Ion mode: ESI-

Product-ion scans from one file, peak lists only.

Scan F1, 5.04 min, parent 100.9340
M/Z	Abundance %
100.9340	100
83.9311	1

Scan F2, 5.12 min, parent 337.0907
M/Z	Abundance %
277.0695	100
255.0877	10
233.0797	46
211.0976	9

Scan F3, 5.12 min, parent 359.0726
M/Z	Abundance %
277.0693	100
233.0795	34

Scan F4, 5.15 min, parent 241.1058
M/Z	Abundance %
241.1058	6
220.9839	6
176.1118	3
161.0220	75
159.1028	100
154.9929	3

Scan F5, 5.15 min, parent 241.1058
M/Z	Abundance %
241.1058	6
220.9839	6
176.1118	3
161.0220	75
159.1028	100
154.9929	3

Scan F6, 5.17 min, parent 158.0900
M/Z	Abundance %
158.0900	100
132.9867	16
116.9284	84
114.9340	88
79.0958	16
77.9619	17
77.0579	18

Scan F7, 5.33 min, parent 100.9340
M/Z	Abundance %
101.0249	4
100.9341	100
99.9266	36

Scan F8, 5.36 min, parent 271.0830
M/Z	Abundance %
165.0754	75
161.8165	73
126.9052	100
117.9883	69
95.9473	66
95.0514	82

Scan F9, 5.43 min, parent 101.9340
M/Z	Abundance %
101.9342	100
78.2589	4
75.5718	4

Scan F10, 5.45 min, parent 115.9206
M/Z	Abundance %
99.9265	100

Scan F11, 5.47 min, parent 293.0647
M/Z	Abundance %
276.9387	4
213.0562	34
211.0616	100
187.1857	4
180.2049	4
153.0558	17
104.1000	3

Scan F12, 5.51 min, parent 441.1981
M/Z	Abundance %
126.9053	100

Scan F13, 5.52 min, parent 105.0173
M/Z	Abundance %
91.9800	100
85.3107	78
82.9106	68
80.2223	73
79.8100	63
76.1597	65

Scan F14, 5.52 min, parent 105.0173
M/Z	Abundance %
91.9800	100
85.3107	78
82.9106	68
80.2223	73
79.8100	63
76.1597	65

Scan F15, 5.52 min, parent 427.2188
M/Z	Abundance %
427.2190	100
354.7734	1
229.8119	1
229.0707	1
212.1743	1
191.8282	1
190.0440	1
126.9051	14
107.9037	1
101.0252	7
89.0347	1

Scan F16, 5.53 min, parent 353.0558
M/Z	Abundance %
353.0560	52
309.0663	100
309.0218	4
281.0709	8
280.0274	3
267.0553	10
265.0311	7

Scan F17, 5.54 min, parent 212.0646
M/Z	Abundance %
212.0648	7
154.0591	11
133.0660	100
80.9658	7
79.9578	16

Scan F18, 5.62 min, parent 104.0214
M/Z	Abundance %
86.7788	100
86.4963	72
85.9941	84
79.2906	87

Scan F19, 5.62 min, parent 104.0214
M/Z	Abundance %
86.7788	100
86.4963	72
85.9941	84
79.2906	87

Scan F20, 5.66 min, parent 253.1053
M/Z	Abundance %
253.1088	6
232.9838	5
193.0844	28
173.0606	9
171.1025	100

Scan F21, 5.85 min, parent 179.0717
M/Z	Abundance %
179.0716	100
155.0380	3
132.1317	3
121.0296	5
96.9705	25
96.9613	4
78.9596	6

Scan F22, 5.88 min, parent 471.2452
M/Z	Abundance %
471.2453	100
367.9422	1
367.0974	1
353.4108	1
351.7794	1
244.8499	1
118.9573	1
105.0563	1
101.0251	2
84.0531	1

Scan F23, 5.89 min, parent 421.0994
M/Z	Abundance %
382.9016	6
321.0856	100
295.1070	21
277.0960	57
214.8789	5
214.8074	5
210.0219	5
205.0614	5
200.9260	6
183.9924	5
128.8654	4

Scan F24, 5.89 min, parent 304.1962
M/Z	Abundance %
274.1081	3
243.9690	3
243.8792	3
192.9410	3
150.0833	16
122.0851	4
121.0823	100

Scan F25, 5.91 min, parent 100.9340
M/Z	Abundance %
101.0249	2
100.9340	100
99.9266	42

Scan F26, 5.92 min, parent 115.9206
M/Z	Abundance %
99.9266	100

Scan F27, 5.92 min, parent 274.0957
M/Z	Abundance %
231.0776	66
229.0892	100
196.0278	48
159.0843	53
130.1609	44
91.9098	45
85.9734	38
80.9179	47

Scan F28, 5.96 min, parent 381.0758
M/Z	Abundance %
321.1019	7
275.0286	9
255.1134	15
240.0908	10
217.0031	64
212.1079	11
174.9923	100
153.8080	7
142.8871	7
142.8820	8
132.9028	8
117.8925	9
100.9698	6
80.9655	10
79.9578	42

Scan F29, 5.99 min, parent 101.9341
M/Z	Abundance %
101.9342	100
96.5540	3
85.5479	3
80.0459	3

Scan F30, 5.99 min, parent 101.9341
M/Z	Abundance %
101.9342	100
96.5540	3
85.5479	3
80.0459	3

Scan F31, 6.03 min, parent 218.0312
M/Z	Abundance %
218.0312	100
211.0913	1
175.9962	6
174.9924	1

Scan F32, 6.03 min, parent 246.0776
M/Z	Abundance %
246.0767	100
202.0747	57
201.0710	15

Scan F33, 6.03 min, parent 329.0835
M/Z	Abundance %
247.0803	100

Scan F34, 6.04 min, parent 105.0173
M/Z	Abundance %
91.9797	100
80.8554	68
77.5339	57

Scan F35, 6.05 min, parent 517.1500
M/Z	Abundance %
247.0806	100

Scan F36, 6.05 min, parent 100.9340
M/Z	Abundance %
101.0249	3
100.9341	100
99.9266	42

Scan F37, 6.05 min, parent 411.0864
M/Z	Abundance %
247.0807	100

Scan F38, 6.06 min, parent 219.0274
M/Z	Abundance %
219.0277	100
193.8861	1
176.9884	1
87.0074	1

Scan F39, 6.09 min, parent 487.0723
M/Z	Abundance %
405.0703	16
247.0806	100

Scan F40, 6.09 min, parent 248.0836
M/Z	Abundance %
248.0838	100
203.0777	11
202.0744	11
184.0879	1
119.0090	1
111.9282	1
110.9790	1

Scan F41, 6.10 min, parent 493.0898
M/Z	Abundance %
445.9693	6
440.8730	5
436.1586	5
364.7208	5
351.0649	41
247.0808	100
142.0482	5

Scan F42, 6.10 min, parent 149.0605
M/Z	Abundance %
149.0604	100
106.6685	8
105.0713	51
103.4909	8
101.2500	8
99.8957	8

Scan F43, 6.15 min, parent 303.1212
M/Z	Abundance %
303.1212	22
221.1179	15
220.9358	3
177.1285	27
133.0658	100

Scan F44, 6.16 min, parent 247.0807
M/Z	Abundance %
247.0807	100
202.0746	13

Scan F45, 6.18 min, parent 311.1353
M/Z	Abundance %
292.8912	100
274.8805	82
251.1138	47
242.9061	3
217.8344	3
214.1882	3
184.0820	5

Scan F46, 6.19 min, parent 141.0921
M/Z	Abundance %
141.0922	100
134.4441	14
117.8106	16
112.6371	14
103.3340	14
103.2151	16
99.7071	14

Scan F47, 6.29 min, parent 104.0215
M/Z	Abundance %
95.2854	100
91.4656	84
89.3821	81
78.8831	71
78.3989	80
76.7103	67

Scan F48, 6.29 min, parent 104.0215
M/Z	Abundance %
95.2854	100
91.4656	84
89.3821	81
78.8831	71
78.3989	80
76.7103	67

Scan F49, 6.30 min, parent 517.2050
M/Z	Abundance %
517.2054	100
341.1014	2
278.2625	2
247.2663	1
200.8095	2
198.0283	1
180.9077	1
132.0606	1
88.0602	1
84.8894	1

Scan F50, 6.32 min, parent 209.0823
M/Z	Abundance %
209.0823	100
165.0561	2
133.0470	1
126.9054	7
113.9494	1
110.8770	1

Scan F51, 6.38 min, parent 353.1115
M/Z	Abundance %
321.0852	30
309.0207	6
295.1057	16
277.0955	100
270.9259	21
262.0716	6

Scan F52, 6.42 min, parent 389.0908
M/Z	Abundance %
389.0904	100
375.4228	8
340.2502	8
329.0912	29
323.1257	7
322.1806	7
314.7283	8
307.1179	9
284.2202	8
269.7469	8
233.9017	8
225.2295	8
154.9471	39
141.0164	7
97.9643	7
91.8913	6
87.9024	7
86.9112	7
80.9654	9
79.9577	36

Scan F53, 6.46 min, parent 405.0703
M/Z	Abundance %
247.0809	100

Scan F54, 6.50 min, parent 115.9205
M/Z	Abundance %
99.9266	100

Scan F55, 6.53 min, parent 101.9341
M/Z	Abundance %
101.9342	100
83.0163	3

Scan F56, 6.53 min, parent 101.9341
M/Z	Abundance %
101.9342	100
83.0163	3

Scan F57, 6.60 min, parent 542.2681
M/Z	Abundance %
542.2682	100
462.0555	7
110.0163	3
106.9006	4
76.9930	3

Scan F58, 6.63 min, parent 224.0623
M/Z	Abundance %
224.0622	100
148.0772	1
96.9611	17
80.9179	1

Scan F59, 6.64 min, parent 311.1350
M/Z	Abundance %
293.8916	4
292.8912	65
275.8802	3
274.8812	48
252.1140	3
251.1138	100
217.9971	3

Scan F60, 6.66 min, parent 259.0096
M/Z	Abundance %
259.0094	100
219.0312	92
216.9809	16
202.9650	3
198.9540	6
137.0242	5
123.0087	11
79.9577	72

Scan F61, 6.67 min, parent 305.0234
M/Z	Abundance %
264.9910	3
244.9848	3
141.0171	100

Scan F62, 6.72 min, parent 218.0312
M/Z	Abundance %
218.0313	100
175.9959	10
174.9926	3
93.9210	1
91.9879	1
78.9699	1

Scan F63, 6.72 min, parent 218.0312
M/Z	Abundance %
218.0313	100
175.9959	10
174.9926	3
93.9210	1
91.9879	1
78.9699	1
